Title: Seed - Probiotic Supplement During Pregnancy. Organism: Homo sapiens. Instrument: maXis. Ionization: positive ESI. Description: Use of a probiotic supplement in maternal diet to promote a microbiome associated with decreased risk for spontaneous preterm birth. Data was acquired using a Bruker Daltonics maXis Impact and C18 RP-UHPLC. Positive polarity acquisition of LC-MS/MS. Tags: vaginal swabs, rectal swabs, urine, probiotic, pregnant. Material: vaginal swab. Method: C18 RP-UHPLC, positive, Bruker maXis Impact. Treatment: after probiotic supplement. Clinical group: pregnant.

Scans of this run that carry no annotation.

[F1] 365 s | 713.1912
149.0601 8
337.1071 59
338.1068 21
371.0862 8
372.0857 5
389.0923 6
399.0753 100
400.0754 20
401.0782 5
417.0869 26

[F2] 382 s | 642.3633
95.0862 3
135.1161 5
188.0909 4
220.0379 14
265.2510 4
286.0673 4
339.2900 100
340.2924 21
341.2959 5
558.3268 4

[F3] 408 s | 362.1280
77.0390 3
105.0336 100
106.0374 9
160.9911 31
163.0753 43
164.0785 5
179.0012 18
197.0111 9
219.0325 3
243.0993 19

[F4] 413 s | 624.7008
393.9714 3
413.9764 2
455.9878 3
475.9933 3
477.9901 5
540.0062 12
558.0163 4
622.0287 100
623.0316 19
624.6982 9

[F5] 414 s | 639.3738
319.1962 14
320.1966 18
323.1886 5
337.2072 29
338.2091 27
339.1984 7
343.2217 39
595.6942 5
637.3614 5
639.3775 100

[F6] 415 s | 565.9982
89.0611 3
121.0655 3
133.0854 4
177.1109 2
451.2282 2
562.4004 2
563.4063 5
563.9903 11
564.3244 10
565.9963 100

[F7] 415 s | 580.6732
89.0610 3
121.0671 3
133.0859 5
451.2311 2
536.6494 2
578.3661 12
578.6655 8
578.8654 10
578.9978 9
580.6721 100

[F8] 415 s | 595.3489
121.0658 2
133.0865 2
233.0661 2
319.1946 2
407.2036 2
551.3245 4
551.6495 3
593.3419 8
593.6694 7
595.3502 100

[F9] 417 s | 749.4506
89.0588 1
121.0653 1
133.0855 2
177.1123 1
247.2062 1
291.2303 1
746.4404 1
746.9396 1
749.4479 100

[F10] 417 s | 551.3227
133.0851 4
166.0944 2
175.0986 2
247.2051 2
441.2296 2
507.9614 2
548.3363 2
549.3378 7
549.6519 4
551.3242 100

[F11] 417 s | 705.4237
89.0604 1
121.0655 1
133.0861 3
155.0993 1
177.1140 1
247.2054 1
291.2304 1
365.1428 1
702.4163 1
705.4210 100

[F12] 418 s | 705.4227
89.0594 1
121.0652 1
133.0860 2
177.1122 1
247.2055 1
291.2304 1
365.1378 1
702.4115 1
702.9138 1
705.4216 100

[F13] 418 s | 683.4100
89.0599 1
121.0657 1
133.0860 1
177.1121 1
247.2058 1
640.3527 1
640.8556 1
680.4003 1
680.9082 1
683.4081 100

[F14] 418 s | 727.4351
124.0797 1
133.0860 1
343.2196 1
661.4012 1
661.8963 1
683.4117 1
683.9131 1
724.4173 1
724.9249 1
727.4349 100

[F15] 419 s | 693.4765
133.0851 1
407.2019 1
451.2320 1
661.3962 8
661.8962 5
662.3997 2
669.3818 1
690.4037 1
691.3978 2
693.4765 100

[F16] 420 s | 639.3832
89.0598 1
121.0649 1
133.0857 1
165.0927 1
247.2070 1
507.2839 1
636.3730 1
636.8712 1
637.3763 1
639.3819 100

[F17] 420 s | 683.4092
133.0849 2
341.2720 1
485.2725 1
617.3678 2
617.8747 1
625.3511 1
680.3956 1
680.9020 1
681.4042 1
683.4087 100

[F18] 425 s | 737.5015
734.4471 2
734.9429 1
735.4398 1
737.5016 100

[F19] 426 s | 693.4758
690.4131 1
690.9078 1
691.4087 1
693.4764 100

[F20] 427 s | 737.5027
133.0855 1
341.2105 3
342.2129 1
385.1790 3
697.3781 3
734.4435 17
734.9461 14
735.4554 8
735.9525 3
737.5009 100

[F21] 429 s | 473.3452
381.3178 1
473.3459 100

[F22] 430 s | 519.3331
517.3715 100
519.3325 74

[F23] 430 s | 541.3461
89.0608 1
177.1143 1
397.1707 1
538.3348 4
538.8356 1
539.3408 2
541.3459 100

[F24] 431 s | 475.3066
472.2940 4
472.8004 3
473.3452 100
475.3058 77

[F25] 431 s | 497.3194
89.0604 2
133.0862 2
177.1133 1
379.1661 1
397.1747 1
415.1848 2
494.3104 3
494.8114 2
495.3076 1
497.3189 100

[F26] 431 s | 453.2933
89.0582 2
133.0863 1
177.1119 1
189.0445 1
275.1081 1
331.1570 1
450.2863 7
450.7824 4
451.2795 2
453.2918 100

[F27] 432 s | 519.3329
133.0844 2
184.0734 1
516.3257 2
516.8243 2
517.3709 43
519.3315 100

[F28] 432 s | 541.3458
89.0618 1
133.0850 1
177.1115 1
433.1902 1
538.3363 2
538.8353 1
539.3342 1
541.3449 100

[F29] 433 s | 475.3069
87.0437 1
89.0602 1
133.0869 2
472.2989 5
472.8026 3
473.3448 37
475.3053 100

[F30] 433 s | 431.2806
89.0601 9
133.0847 4
189.0463 2
233.0690 4
406.2698 2
428.2710 7
428.7728 10
429.3191 100
431.2788 98

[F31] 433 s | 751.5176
751.5179 100

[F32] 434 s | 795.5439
795.5440 100

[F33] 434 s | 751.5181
751.5179 100

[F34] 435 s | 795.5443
795.5439 100

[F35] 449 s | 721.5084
288.9252 1
583.3096 1
663.4862 1
719.4553 1
721.5072 100

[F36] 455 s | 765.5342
337.1020 1
763.5007 1
765.5338 100

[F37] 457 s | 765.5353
765.5334 100

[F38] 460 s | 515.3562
135.0022 4
443.3485 3
513.3378 4
515.3548 100

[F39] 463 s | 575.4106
157.1063 2
397.3460 51
398.3499 14
415.3524 2
573.3450 2
573.3983 3
575.4133 100

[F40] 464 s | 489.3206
119.0865 5
137.1331 5
381.2686 5
423.3249 15
424.3286 5
427.3173 5
469.3308 31
470.3363 10
487.3616 100
489.3183 14

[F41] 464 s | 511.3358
491.3106 6
509.3253 100
511.3317 25

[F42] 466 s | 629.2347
261.1100 46
409.1210 30
507.2002 16
627.4457 15
629.2323 100

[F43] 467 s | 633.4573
261.1104 3
262.1099 6
549.3105 4
630.2350 10
631.2451 5
631.4188 27
633.4539 100

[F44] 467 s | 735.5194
615.4365 4
616.4353 2
733.5014 4
735.5195 100

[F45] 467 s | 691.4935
622.0328 3
691.4938 100

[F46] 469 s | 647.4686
337.1027 3
645.4602 2
647.4673 100

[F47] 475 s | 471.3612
121.1010 3
293.1783 2
311.1886 2
383.3286 8
384.3371 2
425.3422 5
453.3382 17
454.3431 6
469.3423 3
471.3663 100

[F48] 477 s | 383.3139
111.0376 14
129.0505 8
145.0455 5
363.3209 6
381.3303 38
383.3129 100

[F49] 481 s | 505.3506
502.3773 6
503.3307 7
505.3512 100

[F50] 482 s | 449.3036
353.1082 2
449.3037 100

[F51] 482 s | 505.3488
502.3850 12
503.3910 5
505.3483 100

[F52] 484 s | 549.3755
547.3572 4
549.3789 100

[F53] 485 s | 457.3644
161.1319 8
193.1581 9
215.1425 10
283.2068 8
403.3370 8
421.3458 45
422.3526 24
437.3419 21
439.3596 20
455.3521 100

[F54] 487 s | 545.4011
543.3794 2
545.4025 100

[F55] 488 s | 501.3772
498.2822 6
501.3763 100

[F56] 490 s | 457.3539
421.3452 5
439.3545 5
457.3539 100

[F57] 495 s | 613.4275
610.3331 10
611.4003 7
613.4239 100

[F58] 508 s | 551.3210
421.1845 3
449.2481 16
450.2619 4
451.2680 8
477.2472 10
478.2481 9
495.2514 4
549.3022 4
551.3214 100

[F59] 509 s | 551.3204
449.2531 24
451.2633 7
478.2493 8
495.2606 11
549.2975 5
549.3874 5
551.3192 100

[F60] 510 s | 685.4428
683.4140 4
685.4436 100

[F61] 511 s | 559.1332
559.1302 100
559.4197 3

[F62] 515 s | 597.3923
578.5518 3
595.3905 3
595.5518 5
597.3900 100

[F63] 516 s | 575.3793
575.3777 100
575.8786 59

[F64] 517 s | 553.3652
550.6278 65
551.3167 13
551.3835 5
551.6298 30
553.3640 100

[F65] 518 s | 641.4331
225.8867 5
242.8447 5
283.2669 10
311.2908 8
641.4341 100

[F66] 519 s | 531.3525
184.8931 4
531.3494 100

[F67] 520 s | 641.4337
284.2686 5
311.2958 6
641.4335 100

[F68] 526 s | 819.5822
184.0745 3
817.5717 2
819.5822 100

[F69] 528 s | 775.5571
184.0803 2
270.2431 2
438.2849 2
447.2886 2
467.2985 3
505.3376 2
775.5594 100

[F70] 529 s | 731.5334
82.9469 1
184.0732 7
729.5079 3
731.5289 100

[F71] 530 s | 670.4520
346.7891 5
670.4565 100

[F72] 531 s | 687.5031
354.2761 2
687.5043 100

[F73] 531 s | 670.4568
312.2971 3
667.4866 5
670.4551 100

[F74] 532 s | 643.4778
641.4399 3
643.4764 100

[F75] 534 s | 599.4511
597.4402 3
599.4493 100

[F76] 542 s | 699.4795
184.0734 4
447.2926 4
545.5500 4
563.5367 4
699.4778 100

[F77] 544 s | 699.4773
184.0752 2
699.4778 100

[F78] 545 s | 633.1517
223.0638 1
224.0675 1
281.0529 1
283.0513 2
299.0663 1
355.0706 2
356.0748 2
357.0700 2
358.0706 1
633.1516 100

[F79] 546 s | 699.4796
184.0726 5
633.1587 2
699.4757 100

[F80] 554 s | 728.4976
184.0722 3
725.4724 3
726.5072 4
728.4993 100

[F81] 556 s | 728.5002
184.0731 3
337.1052 3
725.4493 2
725.5661 2
725.8313 3
726.4899 2
728.4979 100

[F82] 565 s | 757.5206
184.0715 13
184.8883 5
755.5649 6
757.5200 100

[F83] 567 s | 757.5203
184.0735 8
757.5211 100

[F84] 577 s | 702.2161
184.0747 71
223.0640 30
281.0511 24
299.0627 51
341.0175 35
355.0701 100
356.0715 43
357.0680 22
359.0314 26
371.0999 25

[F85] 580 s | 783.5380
117.0929 9
137.1068 8
184.0744 35
284.8148 14
679.4517 6
725.8441 7
778.6555 7
781.1802 10
783.5425 100

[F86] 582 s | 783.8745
108.0858 5
184.0751 14
284.8138 7
725.8383 7
781.1943 6
783.8763 100

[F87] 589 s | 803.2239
233.1779 5
505.3386 7
803.2174 100

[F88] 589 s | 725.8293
190.9071 6
685.4270 7
725.8305 100

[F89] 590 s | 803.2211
117.0921 5
175.1363 5
190.9000 5
291.2162 4
447.2926 7
505.3333 3
621.4169 5
679.4680 4
801.5458 4
803.2183 100

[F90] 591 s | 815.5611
190.9050 1
261.2231 3
278.2467 3
337.1043 2
634.5745 5
635.5630 3
652.5853 7
653.6014 2
815.5604 100

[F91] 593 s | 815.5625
356.3553 1
634.5876 2
652.5888 1
815.5599 100

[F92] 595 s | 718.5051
184.0744 100
190.9017 28
380.2454 28
409.2672 61
429.2816 29
438.2857 56
438.7904 27
447.2950 29
467.3344 34
525.8536 30

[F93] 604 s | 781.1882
223.0637 3
225.0544 2
281.0508 2
285.0097 2
355.0689 5
356.0703 4
357.0698 4
358.0692 2
371.1004 2
781.1884 100

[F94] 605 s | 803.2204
184.0710 2
803.2196 100

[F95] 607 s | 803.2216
117.9595 2
438.2824 2
560.2164 2
803.2191 100

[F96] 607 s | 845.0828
841.8790 1
841.9276 1
843.5718 7
845.0833 100

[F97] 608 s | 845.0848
117.9582 2
337.1040 2
338.1103 1
342.7754 2
841.5850 2
843.5781 12
845.0829 100

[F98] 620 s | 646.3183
115.9639 67
156.9901 46
195.9220 100
197.9163 25
213.9314 61
215.9286 30
236.9485 58
238.9427 36
254.9567 17
453.2791 22

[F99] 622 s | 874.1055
423.3281 4
872.6012 4
874.1063 100

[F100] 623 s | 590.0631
115.9597 6
117.0901 9
142.9388 100
305.1876 5
511.2799 10
563.3860 5
590.0643 39

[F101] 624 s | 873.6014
115.9632 4
190.8997 7
873.6013 100

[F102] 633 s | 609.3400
117.0929 4
174.0722 4
266.9942 5
291.1613 3
299.0558 4
355.0688 7
606.3198 3
607.3257 43
609.3410 100

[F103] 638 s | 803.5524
220.2239 3
655.3489 4
744.8312 4
745.1654 3
796.5443 3
803.5547 100

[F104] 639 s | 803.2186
99.0807 2
117.0914 3
197.0799 2
261.1362 3
525.8413 2
803.2197 100

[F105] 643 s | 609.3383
117.9633 12
119.9527 6
261.1304 6
285.0097 11
355.0631 5
439.1897 6
607.3256 31
609.3422 100

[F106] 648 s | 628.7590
73.0465 4
117.9592 7
249.0626 4
250.8609 5
628.7589 100

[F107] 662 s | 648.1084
115.9652 6
117.9573 6
213.9279 6
337.1009 25
648.1038 100

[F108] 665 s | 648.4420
52.9239 2
174.0723 2
337.1059 5
338.1087 2
505.3354 2
621.4255 2
648.4420 100

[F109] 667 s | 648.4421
115.9634 3
213.9304 2
337.1071 5
338.1075 2
380.2496 2
645.4741 2
648.4403 100

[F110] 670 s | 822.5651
351.7318 2
612.9151 1
764.5334 2
803.8828 2
822.5669 100

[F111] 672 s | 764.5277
117.9596 3
129.9882 4
764.5262 100

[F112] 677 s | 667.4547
666.4359 5
666.7826 17
667.1151 28
667.4549 78
667.6984 5
667.7897 100

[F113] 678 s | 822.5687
467.3073 1
641.9332 1
764.1884 2
764.5220 1
820.8882 1
822.5667 100

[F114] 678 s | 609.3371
107.9657 8
566.9946 5
607.3231 39
609.3405 100

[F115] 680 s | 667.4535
666.7803 2
667.1152 5
667.4559 75
667.5428 2
667.6099 2
667.7301 2
667.7889 100

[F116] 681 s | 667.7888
666.7905 2
667.1245 2
667.4529 79
667.7161 1
667.7873 100
668.0145 1
668.1190 47

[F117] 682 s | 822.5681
438.2999 1
467.7979 1
764.5275 1
765.2023 1
822.5663 100

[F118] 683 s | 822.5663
409.2766 1
496.3246 1
667.4561 1
764.5366 1
764.8648 1
822.5673 100
